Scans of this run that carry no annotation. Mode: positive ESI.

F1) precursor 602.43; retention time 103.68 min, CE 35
584.43 <999>
558.43 <351>
510.50 <280>
393.40 <263>
214.19 <244>
265.00 <234>
238.99 <225>
327.53 <219>
325.34 <202>
385.08 <197>
298.11 <190>
407.37 <183>
566.61 <183>
544.43 <173>
221.03 <168>
458.12 <158>
521.48 <157>
287.13 <157>
209.02 <155>
297.27 <143>
508.36 <128>
378.26 <118>

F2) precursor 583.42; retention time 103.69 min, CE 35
565.33 <999>
491.36 <273>
221.17 <236>
533.30 <156>
375.33 <142>
547.48 <120>
551.18 <116>
490.57 <80>
301.24 <75>
425.35 <68>
509.26 <66>
527.36 <64>
287.27 <63>
385.34 <61>
357.36 <61>
209.18 <59>
207.02 <59>
265.13 <56>
403.37 <54>
246.94 <54>
366.29 <54>
477.42 <52>

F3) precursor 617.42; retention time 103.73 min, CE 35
599.39 <999>
286.17 <288>
559.49 <259>
581.49 <179>
287.26 <153>
391.42 <143>
309.36 <138>
589.39 <116>
557.29 <113>
525.45 <111>
221.20 <90>
233.11 <73>
419.53 <72>
327.25 <71>
335.38 <70>
285.44 <63>
377.29 <60>
179.68 <56>
431.27 <54>
573.50 <53>
260.16 <49>
297.21 <46>

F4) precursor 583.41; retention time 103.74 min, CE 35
565.44 <999>
491.37 <389>
221.03 <206>
547.47 <165>
551.23 <125>
564.58 <120>
533.18 <115>
375.32 <101>
365.32 <91>
301.25 <85>
247.12 <81>
283.06 <79>
423.35 <76>
299.20 <65>
225.02 <64>
286.42 <64>
207.05 <63>
509.31 <59>
429.41 <57>
191.00 <57>
211.09 <56>
209.03 <55>

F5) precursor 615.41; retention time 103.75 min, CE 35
597.33 <999>
523.29 <474>
221.07 <227>
286.24 <206>
557.40 <203>
307.28 <115>
389.27 <114>
509.35 <113>
579.48 <83>
393.24 <79>
541.17 <71>
333.35 <69>
259.15 <68>
287.28 <68>
376.85 <65>
429.15 <61>
349.33 <60>
527.37 <60>
225.26 <59>
441.24 <57>
210.89 <55>
537.36 <55>

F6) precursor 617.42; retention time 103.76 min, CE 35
600.52 <999>
582.47 <330>
599.86 <313>
590.32 <234>
286.14 <214>
559.61 <172>
589.22 <144>
335.29 <141>
392.43 <137>
327.30 <136>
591.27 <131>
599.05 <126>
312.66 <122>
301.45 <103>
409.48 <102>
537.60 <99>
572.42 <95>
226.21 <95>
601.48 <92>
220.95 <88>
455.17 <86>
315.24 <85>

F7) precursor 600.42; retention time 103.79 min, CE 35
583.42 <999>
509.35 <692>
353.34 <300>
352.49 <273>
508.27 <214>
521.11 <170>
299.80 <128>
543.59 <128>
379.18 <121>
223.22 <114>
221.21 <109>
565.50 <105>
526.99 <97>
378.42 <89>
222.05 <86>
209.18 <83>
210.05 <82>
392.26 <82>
250.31 <76>
235.23 <74>
418.50 <74>
236.97 <70>

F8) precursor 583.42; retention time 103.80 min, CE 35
565.44 <999>
491.46 <486>
564.72 <323>
533.30 <303>
221.00 <258>
551.28 <213>
547.40 <213>
375.45 <167>
519.27 <155>
287.24 <148>
515.35 <115>
403.15 <111>
357.27 <110>
537.26 <108>
493.32 <104>
411.34 <96>
377.40 <96>
509.24 <93>
503.40 <92>
301.20 <89>
490.70 <86>
283.14 <83>

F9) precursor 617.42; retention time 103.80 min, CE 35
600.55 <999>
599.63 <363>
559.40 <315>
560.41 <291>
526.57 <221>
589.84 <201>
574.41 <160>
284.15 <152>
391.35 <127>
223.51 <126>
558.31 <118>
568.78 <115>
287.29 <113>
310.56 <112>
309.37 <110>
366.72 <104>
233.11 <101>
617.40 <91>
303.09 <91>
234.09 <88>
427.45 <87>
230.17 <85>

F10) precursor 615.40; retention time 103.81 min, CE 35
597.36 <999>
523.37 <646>
221.19 <245>
307.38 <165>
286.21 <142>
557.50 <139>
407.29 <124>
395.21 <114>
417.32 <111>
206.97 <98>
429.43 <97>
583.28 <94>
389.31 <80>
541.34 <80>
297.25 <80>
443.40 <78>
365.25 <72>
483.39 <69>
180.98 <68>
197.03 <64>
435.49 <64>
441.44 <64>

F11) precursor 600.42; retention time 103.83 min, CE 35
583.36 <999>
509.51 <443>
352.24 <154>
508.56 <124>
353.26 <106>
417.43 <93>
392.41 <89>
222.14 <84>
223.13 <75>
374.41 <68>
565.46 <68>
208.27 <66>
507.85 <64>
195.09 <64>
520.94 <63>
224.10 <61>
527.08 <59>
275.34 <58>
568.39 <57>
379.42 <57>
443.37 <56>
300.38 <55>

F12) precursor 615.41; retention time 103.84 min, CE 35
597.42 <999>
523.33 <745>
221.12 <232>
307.31 <182>
441.31 <140>
299.07 <116>
233.10 <111>
286.28 <111>
333.32 <110>
557.33 <106>
359.03 <100>
261.22 <99>
407.22 <98>
435.47 <88>
249.09 <88>
225.24 <84>
389.28 <82>
287.21 <78>
208.98 <76>
377.21 <76>
541.38 <75>
311.11 <72>

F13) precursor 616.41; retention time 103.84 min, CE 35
598.01 <999>
524.44 <912>
598.68 <480>
335.47 <442>
309.41 <293>
580.53 <261>
222.05 <193>
308.45 <170>
523.24 <161>
430.37 <155>
377.57 <148>
207.02 <142>
221.11 <138>
570.11 <132>
263.15 <130>
510.46 <130>
601.58 <130>
557.27 <124>
271.18 <122>
313.21 <116>
549.26 <116>
556.30 <111>

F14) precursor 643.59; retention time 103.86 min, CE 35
625.48 <999>
599.44 <880>
335.42 <669>
607.38 <546>
336.29 <402>
585.53 <284>
597.48 <274>
567.40 <270>
626.62 <254>
610.85 <230>
594.67 <223>
355.23 <213>
371.91 <192>
583.32 <138>
289.21 <137>
207.14 <129>
281.05 <121>
389.36 <121>
377.19 <114>
356.21 <113>
581.50 <107>
347.24 <106>

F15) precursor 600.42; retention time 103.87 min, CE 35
583.52 <999>
541.47 <153>
565.26 <139>
353.15 <132>
222.04 <120>
509.57 <117>
508.76 <99>
348.29 <86>
443.56 <85>
417.35 <83>
543.48 <80>
557.83 <74>
208.19 <70>
361.75 <70>
352.32 <70>
281.37 <67>
299.41 <64>
501.29 <58>
211.05 <58>
547.40 <56>
223.13 <55>
527.46 <55>

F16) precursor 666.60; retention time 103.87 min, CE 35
649.53 <999>
635.39 <788>
607.26 <774>
636.21 <697>
618.24 <663>
631.42 <595>
621.56 <347>
633.20 <308>
593.25 <282>
333.08 <262>
535.29 <255>
608.42 <251>
409.30 <234>
609.48 <198>
575.40 <188>
270.65 <185>
599.79 <178>
639.37 <178>
475.28 <176>
547.65 <172>
431.07 <170>
576.37 <169>

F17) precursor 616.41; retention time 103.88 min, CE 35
598.55 <999>
524.31 <906>
597.80 <766>
335.49 <258>
309.30 <249>
523.48 <244>
287.25 <204>
222.05 <196>
233.31 <185>
557.74 <173>
353.43 <168>
212.26 <163>
307.39 <152>
558.55 <152>
362.21 <149>
505.24 <149>
509.99 <146>
585.19 <146>
486.32 <144>
355.25 <143>
390.30 <141>
234.23 <141>

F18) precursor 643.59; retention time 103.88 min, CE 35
625.33 <999>
335.34 <924>
599.35 <653>
336.41 <476>
585.48 <448>
583.34 <267>
567.70 <172>
612.22 <160>
293.13 <144>
593.24 <137>
286.97 <133>
626.33 <133>
576.39 <126>
370.79 <120>
445.50 <110>
597.48 <109>
443.26 <108>
355.14 <102>
423.28 <102>
589.75 <101>
262.89 <92>
309.13 <88>

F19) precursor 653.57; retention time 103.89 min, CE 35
383.24 <999>
605.27 <487>
636.53 <451>
384.26 <390>
355.16 <319>
623.33 <269>
215.02 <221>
218.98 <220>
201.06 <210>
401.32 <209>
369.21 <190>
587.40 <185>
627.25 <174>
229.16 <157>
389.30 <142>
281.03 <131>
635.90 <130>
371.46 <124>
319.30 <118>
604.16 <117>
327.13 <104>
563.56 <99>

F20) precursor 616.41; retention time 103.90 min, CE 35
524.25 <999>
598.48 <984>
597.48 <814>
221.09 <564>
286.31 <365>
308.36 <357>
335.57 <315>
206.92 <304>
272.27 <264>
537.76 <229>
542.33 <218>
394.84 <211>
312.27 <206>
445.45 <199>
566.57 <193>
523.20 <192>
209.07 <186>
233.24 <184>
307.05 <184>
291.01 <183>
309.58 <179>
373.29 <168>

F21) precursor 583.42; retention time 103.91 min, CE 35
565.36 <999>
566.43 <609>
371.13 <560>
491.43 <254>
221.12 <211>
492.49 <195>
567.26 <174>
535.28 <169>
548.51 <128>
553.29 <110>
547.60 <103>
375.14 <100>
509.44 <93>
324.43 <89>
517.37 <84>
260.94 <84>
301.22 <80>
403.42 <78>
423.35 <73>
425.26 <69>
551.99 <68>
277.22 <65>

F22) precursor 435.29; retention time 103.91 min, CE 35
417.18 <999>
361.23 <760>
377.15 <720>
313.21 <307>
399.41 <252>
389.16 <242>
403.39 <240>
416.13 <235>
277.22 <231>
375.23 <214>
309.33 <210>
393.06 <188>
343.41 <170>
168.86 <162>
335.52 <160>
199.08 <149>
215.16 <143>
163.10 <140>
347.11 <140>
259.19 <119>
263.01 <118>
222.94 <116>

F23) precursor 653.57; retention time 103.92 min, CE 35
383.28 <999>
636.57 <465>
355.16 <441>
200.98 <338>
384.27 <318>
401.21 <290>
369.11 <266>
281.10 <250>
605.34 <247>
587.17 <196>
627.51 <187>
389.23 <180>
215.08 <166>
594.04 <134>
622.37 <131>
604.33 <129>
202.08 <120>
341.00 <114>
333.30 <111>
623.27 <109>
356.39 <102>
580.60 <92>

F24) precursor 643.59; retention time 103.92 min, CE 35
335.40 <999>
599.42 <813>
625.42 <805>
336.46 <364>
611.33 <293>
585.59 <261>
607.47 <222>
569.59 <190>
583.34 <183>
567.36 <162>
372.05 <158>
308.23 <156>
551.39 <155>
289.09 <93>
334.22 <92>
594.20 <89>
370.98 <85>
538.28 <73>
383.01 <72>
356.56 <67>
615.06 <66>
576.54 <64>

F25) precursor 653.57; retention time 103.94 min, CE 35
383.34 <999>
635.47 <901>
401.11 <428>
201.01 <355>
369.21 <354>
621.21 <283>
603.46 <240>
586.46 <206>
622.40 <202>
215.04 <200>
593.42 <194>
355.30 <181>
187.05 <157>
604.17 <151>
190.72 <142>
373.22 <140>
257.20 <139>
389.34 <133>
341.11 <131>
229.05 <124>
634.75 <121>
333.26 <120>

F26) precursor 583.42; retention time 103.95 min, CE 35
565.44 <999>
566.43 <530>
371.25 <250>
491.26 <234>
221.13 <227>
375.27 <215>
547.53 <152>
548.54 <125>
535.33 <110>
403.33 <109>
527.42 <98>
357.32 <97>
287.23 <95>
492.44 <90>
283.24 <82>
411.33 <76>
509.37 <76>
295.26 <68>
301.30 <64>
333.23 <60>
409.32 <59>
377.32 <58>

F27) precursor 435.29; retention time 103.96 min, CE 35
417.32 <999>
377.13 <880>
361.17 <273>
420.38 <250>
407.29 <238>
287.30 <231>
389.75 <192>
335.41 <183>
195.11 <178>
169.02 <175>
157.11 <165>
374.92 <165>
295.24 <160>
391.47 <154>
418.83 <128>
379.53 <128>
343.38 <123>
255.18 <122>
247.13 <121>
399.62 <119>
392.40 <116>
301.27 <111>

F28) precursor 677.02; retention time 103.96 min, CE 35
609.44 <999>
658.37 <908>
627.26 <771>
608.50 <533>
617.45 <471>
616.32 <392>
659.33 <366>
365.18 <359>
335.21 <311>
641.40 <287>
455.35 <258>
421.03 <251>
569.37 <244>
645.32 <235>
602.33 <228>
591.41 <181>
474.37 <173>
623.47 <169>
363.47 <164>
477.29 <158>
251.12 <157>
352.44 <156>

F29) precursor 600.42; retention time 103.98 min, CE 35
507.37 <999>
581.42 <511>
508.40 <504>
582.44 <454>
221.05 <221>
352.27 <187>
520.45 <175>
237.10 <90>
299.20 <85>
377.34 <84>
209.17 <82>
564.53 <78>
563.42 <78>
281.27 <73>
365.30 <72>
441.32 <70>
391.39 <70>
286.23 <57>
259.09 <50>
285.21 <50>
325.34 <49>
207.17 <48>

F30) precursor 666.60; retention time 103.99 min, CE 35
648.43 <999>
617.49 <978>
599.68 <429>
635.34 <420>
634.55 <371>
598.99 <302>
616.45 <273>
585.08 <255>
631.40 <204>
589.29 <165>
600.49 <162>
602.91 <158>
333.36 <156>
607.63 <153>
633.10 <150>
382.42 <142>
315.17 <140>
345.84 <133>
389.35 <122>
620.30 <117>
479.11 <114>
443.79 <98>

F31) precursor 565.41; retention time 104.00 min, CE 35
281.35 <999>
547.63 <999>
309.32 <824>
473.41 <819>
546.88 <497>
221.03 <451>
310.38 <449>
509.39 <355>
327.30 <321>
485.42 <310>
385.33 <247>
209.14 <199>
299.26 <195>
331.33 <189>
282.36 <173>
407.40 <168>
357.30 <140>
273.33 <137>
285.37 <132>
459.40 <131>
265.10 <128>
233.04 <126>

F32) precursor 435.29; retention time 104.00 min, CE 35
417.33 <999>
377.37 <683>
390.37 <566>
361.14 <428>
375.11 <364>
416.56 <298>
293.23 <274>
365.28 <258>
399.18 <245>
213.20 <195>
389.13 <180>
299.28 <178>
351.05 <177>
209.00 <169>
289.34 <161>
169.02 <152>
272.23 <147>
223.66 <146>
363.39 <142>
249.24 <139>
227.01 <133>
197.11 <128>

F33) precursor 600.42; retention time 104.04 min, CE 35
507.32 <999>
581.38 <524>
508.36 <417>
582.40 <330>
221.04 <257>
520.27 <179>
352.24 <168>
563.39 <120>
377.17 <91>
441.34 <85>
299.26 <76>
391.26 <72>
209.10 <68>
281.09 <66>
364.26 <63>
365.24 <62>
233.20 <62>
237.10 <59>
325.15 <58>
493.37 <54>
207.20 <53>
564.49 <49>

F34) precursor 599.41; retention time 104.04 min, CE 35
507.33 <999>
581.39 <369>
221.06 <150>
441.35 <73>
563.50 <72>
391.35 <61>
377.23 <58>
233.18 <54>
209.15 <52>
281.21 <51>
359.27 <45>
364.37 <44>

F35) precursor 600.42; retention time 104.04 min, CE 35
584.48 <999>
354.21 <222>
238.21 <189>
416.61 <153>
471.63 <153>
566.38 <132>
582.54 <126>
374.41 <109>
362.18 <104>
546.31 <100>
379.75 <90>
420.43 <89>
307.75 <87>
204.06 <84>
521.36 <82>
522.94 <80>
535.07 <80>
358.15 <78>
404.42 <75>
510.34 <71>
571.28 <70>
295.15 <69>

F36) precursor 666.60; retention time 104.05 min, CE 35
648.17 <999>
617.46 <714>
649.10 <408>
616.60 <395>
620.38 <282>
634.39 <278>
635.28 <276>
599.45 <235>
633.28 <188>
382.53 <152>
585.63 <138>
606.28 <138>
385.33 <133>
603.35 <123>
600.50 <115>
607.53 <97>
229.02 <96>
589.00 <95>
311.33 <78>
439.34 <75>
386.02 <74>
593.29 <68>

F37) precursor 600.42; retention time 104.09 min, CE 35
507.35 <999>
581.39 <605>
582.44 <555>
508.47 <526>
520.31 <321>
221.12 <277>
352.28 <228>
391.12 <134>
377.24 <105>
325.10 <104>
365.28 <90>
233.22 <80>
313.27 <80>
209.19 <78>
237.21 <77>
563.37 <76>
273.30 <70>
564.49 <70>
299.22 <69>
441.36 <68>
364.30 <67>
287.20 <65>

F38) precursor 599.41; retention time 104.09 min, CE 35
507.31 <999>
581.39 <397>
221.19 <170>
563.47 <87>
391.28 <65>
441.35 <62>
281.21 <50>
233.05 <49>
489.53 <47>
299.16 <46>
209.13 <45>
377.23 <42>

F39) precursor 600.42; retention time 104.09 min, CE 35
584.45 <999>
384.97 <134>
586.60 <131>
587.59 <120>
300.36 <117>
574.47 <113>
424.39 <96>
480.76 <92>
439.30 <87>
350.26 <83>
310.43 <82>
408.07 <81>
324.06 <76>
248.12 <76>
341.29 <72>
467.20 <71>
560.18 <69>
360.99 <69>
191.00 <68>
290.02 <67>
546.37 <64>
515.43 <62>

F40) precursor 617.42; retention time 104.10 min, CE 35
599.49 <999>
559.33 <266>
286.25 <222>
581.59 <194>
221.06 <150>
309.26 <146>
335.42 <126>
543.25 <126>
525.44 <125>
285.25 <118>
203.12 <105>
589.43 <82>
391.27 <79>
435.30 <76>
598.65 <72>
336.36 <70>
519.35 <69>
224.92 <67>
249.11 <66>
580.68 <61>
379.50 <60>
310.50 <59>

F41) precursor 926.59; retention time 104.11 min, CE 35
926.77 <999>
907.84 <971>
908.72 <535>
909.91 <528>
686.18 <488>
629.61 <373>
866.58 <321>
433.25 <289>
722.73 <209>
640.95 <206>
730.55 <199>
480.49 <192>
578.32 <192>
830.59 <176>
838.44 <161>
847.44 <160>
531.48 <140>
301.41 <138>
890.65 <131>
501.61 <122>
326.74 <122>
718.85 <115>

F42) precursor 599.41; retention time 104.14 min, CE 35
507.39 <999>
581.39 <503>
221.10 <249>
441.25 <79>
391.19 <74>
563.41 <73>
281.16 <72>
377.29 <65>
209.08 <59>
299.20 <58>
233.24 <49>
489.48 <49>

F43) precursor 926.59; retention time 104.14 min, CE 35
908.84 <999>
622.62 <616>
750.78 <550>
353.12 <549>
626.80 <455>
612.87 <401>
764.64 <390>
859.04 <387>
852.77 <375>
869.02 <348>
573.83 <335>
380.54 <320>
839.08 <297>
635.60 <295>
585.49 <294>
581.47 <282>
778.80 <254>
303.27 <227>
832.39 <213>
567.62 <213>
826.04 <200>
866.38 <200>

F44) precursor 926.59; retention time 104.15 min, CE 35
586.30 <999>
868.38 <981>
909.65 <859>
908.60 <585>
869.05 <443>
643.60 <440>
328.50 <414>
796.61 <368>
735.90 <343>
867.47 <307>
619.24 <282>
526.55 <277>
785.61 <271>
811.33 <269>
661.38 <259>
797.50 <252>
712.04 <216>
855.14 <210>
315.47 <192>
598.38 <180>
926.66 <169>
585.53 <169>

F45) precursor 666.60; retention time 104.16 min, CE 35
648.37 <999>
617.48 <518>
599.47 <432>
635.31 <321>
634.37 <217>
616.80 <214>
382.34 <194>
649.19 <187>
620.46 <121>
638.59 <106>
621.32 <106>
598.25 <101>
632.40 <100>
600.50 <99>
585.44 <99>
465.60 <92>
610.41 <90>
573.51 <86>
588.62 <85>
630.50 <80>
631.43 <79>
388.13 <75>

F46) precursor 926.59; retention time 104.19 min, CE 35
585.55 <999>
877.07 <757>
740.52 <618>
907.57 <598>
401.08 <545>
824.94 <474>
674.08 <403>
681.30 <379>
850.85 <357>
312.28 <335>
837.48 <335>
867.40 <313>
723.29 <310>
838.31 <298>
863.94 <253>
908.65 <244>
508.18 <230>
600.58 <220>
858.36 <218>
678.64 <216>
909.91 <206>
379.27 <184>

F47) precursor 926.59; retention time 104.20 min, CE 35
586.50 <999>
869.77 <630>
665.36 <535>
909.75 <508>
839.27 <464>
868.52 <383>
565.01 <375>
774.36 <371>
567.59 <349>
670.36 <338>
705.51 <337>
362.38 <329>
877.64 <322>
457.48 <318>
585.32 <301>
509.57 <284>
800.56 <281>
335.18 <262>
673.78 <253>
781.21 <252>
891.10 <240>
795.28 <238>

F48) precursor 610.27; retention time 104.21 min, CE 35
592.25 <999>
591.29 <967>
532.34 <111>
531.32 <99>

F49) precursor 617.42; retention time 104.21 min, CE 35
599.44 <999>
335.56 <264>
391.27 <190>
581.51 <159>
209.02 <140>
598.65 <135>
525.43 <127>
221.04 <124>
207.95 <107>
286.07 <106>
223.27 <102>
309.60 <94>
553.71 <88>
281.21 <83>
441.12 <83>
492.44 <79>
237.11 <72>
271.10 <71>
487.09 <70>
355.21 <69>
485.41 <67>
233.19 <65>

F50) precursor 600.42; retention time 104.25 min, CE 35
583.44 <999>
509.49 <619>
543.47 <262>
221.28 <226>
320.25 <185>
392.37 <160>
374.90 <148>
569.13 <135>
565.42 <122>
541.38 <109>
390.01 <100>
586.57 <95>
527.27 <93>
523.03 <87>
378.30 <87>
209.04 <87>
223.56 <84>
303.09 <79>
313.07 <78>
443.46 <78>
395.32 <77>
461.41 <75>

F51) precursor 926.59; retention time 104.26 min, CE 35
754.64 <999>
688.48 <690>
631.28 <687>
586.56 <667>
373.15 <558>
539.53 <525>
553.32 <520>
849.38 <513>
837.68 <511>
691.15 <469>
714.64 <459>
559.52 <441>
593.18 <440>
656.66 <426>
443.43 <369>
683.72 <345>
741.65 <340>
533.54 <333>
505.90 <313>
641.62 <312>
669.60 <302>
433.20 <292>

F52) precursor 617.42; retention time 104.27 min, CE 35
599.45 <999>
559.42 <234>
286.04 <221>
309.56 <187>
598.63 <170>
335.14 <120>
581.45 <115>
383.14 <106>
323.28 <105>
525.40 <104>
391.09 <93>
221.12 <91>
287.21 <83>
233.25 <78>
209.01 <70>
371.54 <65>
307.50 <65>
529.14 <61>
366.16 <60>
446.38 <57>
310.84 <56>
355.19 <52>

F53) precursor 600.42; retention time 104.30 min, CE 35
583.43 <999>
509.48 <346>
353.26 <181>
508.54 <134>
565.41 <131>
389.12 <130>
543.46 <127>
352.41 <126>
221.23 <119>
378.23 <113>
427.03 <111>
514.75 <92>
491.52 <90>
521.76 <90>
315.45 <81>
461.58 <78>
298.98 <75>
233.15 <74>
457.92 <74>
469.38 <74>
568.22 <72>
278.26 <69>

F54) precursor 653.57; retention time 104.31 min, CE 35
383.31 <999>
635.33 <991>
603.38 <292>
201.12 <244>
401.23 <234>
604.35 <223>
355.34 <214>
636.23 <151>
215.06 <144>
621.19 <136>
389.30 <133>
579.19 <129>
406.73 <117>
319.24 <109>
419.29 <97>
219.07 <96>
369.23 <93>
371.24 <92>
333.50 <80>
190.92 <79>
593.43 <79>
595.23 <69>

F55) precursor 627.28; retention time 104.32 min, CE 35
585.28 <999>
583.31 <156>
541.36 <44>

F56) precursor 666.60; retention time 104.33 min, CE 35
618.35 <999>
649.47 <995>
636.51 <852>
600.37 <720>
631.61 <451>
635.27 <417>
536.56 <416>
621.24 <348>
648.17 <323>
518.99 <306>
617.40 <276>
332.81 <269>
451.13 <246>
591.31 <232>
499.22 <222>
581.57 <215>
595.43 <211>
349.26 <208>
625.98 <187>
608.30 <184>
639.43 <183>
363.27 <175>

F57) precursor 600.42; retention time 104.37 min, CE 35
583.51 <999>
509.40 <252>
353.18 <196>
582.80 <190>
568.31 <142>
352.31 <135>
221.12 <127>
313.04 <124>
443.46 <116>
283.08 <115>
527.47 <114>
541.35 <110>
584.33 <102>
286.43 <100>
305.26 <90>
543.59 <88>
195.01 <88>
586.42 <85>
558.49 <84>
513.37 <83>
411.20 <83>
521.37 <82>

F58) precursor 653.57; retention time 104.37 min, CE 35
635.50 <999>
383.32 <932>
603.25 <409>
201.05 <273>
369.33 <252>
621.25 <238>
400.88 <224>
389.29 <219>
604.35 <200>
593.37 <190>
579.22 <180>
355.40 <179>
371.25 <176>
625.20 <175>
401.54 <150>
406.82 <147>
204.88 <146>
219.03 <142>
190.93 <137>
521.35 <131>
622.18 <124>
634.73 <122>

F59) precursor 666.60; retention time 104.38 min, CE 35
649.27 <999>
609.55 <606>
621.45 <495>
618.43 <480>
636.45 <360>
635.14 <338>
607.51 <319>
600.47 <301>
586.98 <242>
617.59 <234>
613.25 <223>
535.37 <202>
458.49 <161>
604.47 <156>
221.22 <153>
355.41 <149>
534.60 <145>
462.57 <143>
531.44 <137>
575.49 <133>
391.36 <123>
312.56 <122>

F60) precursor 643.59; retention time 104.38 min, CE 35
599.37 <999>
611.19 <284>
335.46 <198>
583.37 <119>
625.39 <113>
336.37 <90>
585.70 <61>
601.21 <45>
584.60 <45>

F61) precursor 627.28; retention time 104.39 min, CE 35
585.26 <999>
583.35 <177>
541.43 <43>
577.26 <41>
374.25 <40>

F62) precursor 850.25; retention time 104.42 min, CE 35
791.44 <999>
831.66 <879>
789.51 <647>
782.54 <639>
636.09 <370>
578.76 <370>
687.42 <327>
707.29 <323>
818.16 <297>
800.53 <296>
327.36 <274>
832.96 <271>
743.87 <270>
533.74 <252>
550.74 <246>
786.89 <236>
579.72 <227>
266.26 <212>
597.59 <206>
729.96 <200>
543.82 <198>
593.66 <191>

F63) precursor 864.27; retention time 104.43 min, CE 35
355.11 <999>
371.04 <559>
266.91 <479>
796.58 <411>
845.61 <385>
675.20 <377>
429.16 <355>
280.95 <336>
814.59 <271>
444.67 <206>
341.05 <196>
647.03 <191>
507.31 <184>
502.78 <180>
768.45 <176>
499.38 <164>
635.42 <164>
395.06 <149>
805.71 <147>
715.34 <144>
827.31 <141>
803.76 <140>

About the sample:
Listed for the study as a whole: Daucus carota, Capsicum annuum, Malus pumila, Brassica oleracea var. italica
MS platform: LTQ-FT (Thermo Fisher Scientific)
This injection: isolate: KDRI2022_SE62_KP002; tissue: stalk and floret; organism: Brassica oleracea var. italica
Title: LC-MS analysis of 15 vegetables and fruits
